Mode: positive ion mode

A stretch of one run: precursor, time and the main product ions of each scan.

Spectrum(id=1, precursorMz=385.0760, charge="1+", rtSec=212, peak_mz=[86.096, 151.039, 152.042, 184.073], int=[3.6, 100.0, 4.7, 13.5])

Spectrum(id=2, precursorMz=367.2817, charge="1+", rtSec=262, peak_mz=[55.055, 67.055, 79.054, 81.070, 93.070, 95.085, 105.070, 107.086, 111.081, 121.101, 123.080, 133.102, 145.101, 147.117, 173.132, 349.201, 367.282], int=[0.6, 0.8, 0.5, 0.8, 1.5, 0.8, 0.7, 1.4, 0.5, 0.6, 0.5, 0.5, 0.6, 0.5, 0.5, 0.5, 100.0])

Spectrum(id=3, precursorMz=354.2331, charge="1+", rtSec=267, peak_mz=[81.070, 93.070, 95.049, 95.086, 107.085, 109.101, 119.085, 121.101, 133.101, 145.101, 294.242, 335.214, 354.234], int=[3.8, 3.4, 1.5, 2.0, 1.8, 1.7, 1.7, 1.7, 1.9, 3.1, 3.9, 4.4, 100.0])

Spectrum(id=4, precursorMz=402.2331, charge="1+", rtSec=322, peak_mz=[79.054, 81.070, 91.054, 93.070, 95.086, 107.086, 135.117, 277.216, 402.231], int=[4.7, 10.6, 5.4, 9.4, 6.9, 7.0, 6.2, 8.5, 100.0])

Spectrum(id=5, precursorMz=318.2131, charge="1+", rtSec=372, peak_mz=[57.070, 67.055, 69.070, 71.086, 81.070, 85.065, 86.097, 91.054, 94.960, 95.086, 105.070, 133.101, 133.972, 177.055, 177.090, 194.081, 318.210], int=[28.9, 16.1, 26.6, 20.5, 25.2, 18.6, 15.8, 15.9, 15.3, 20.5, 17.3, 17.9, 16.6, 15.4, 20.2, 34.8, 100.0])

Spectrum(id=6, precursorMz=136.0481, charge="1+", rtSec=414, peak_mz=[64.001, 67.054, 71.029, 72.028, 97.035, 109.076, 136.049], int=[13.9, 18.6, 39.3, 17.1, 18.5, 30.3, 100.0])

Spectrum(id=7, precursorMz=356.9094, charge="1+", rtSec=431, peak_mz=[90.977, 161.130, 220.935, 288.924], int=[100.0, 2.0, 50.6, 14.8])
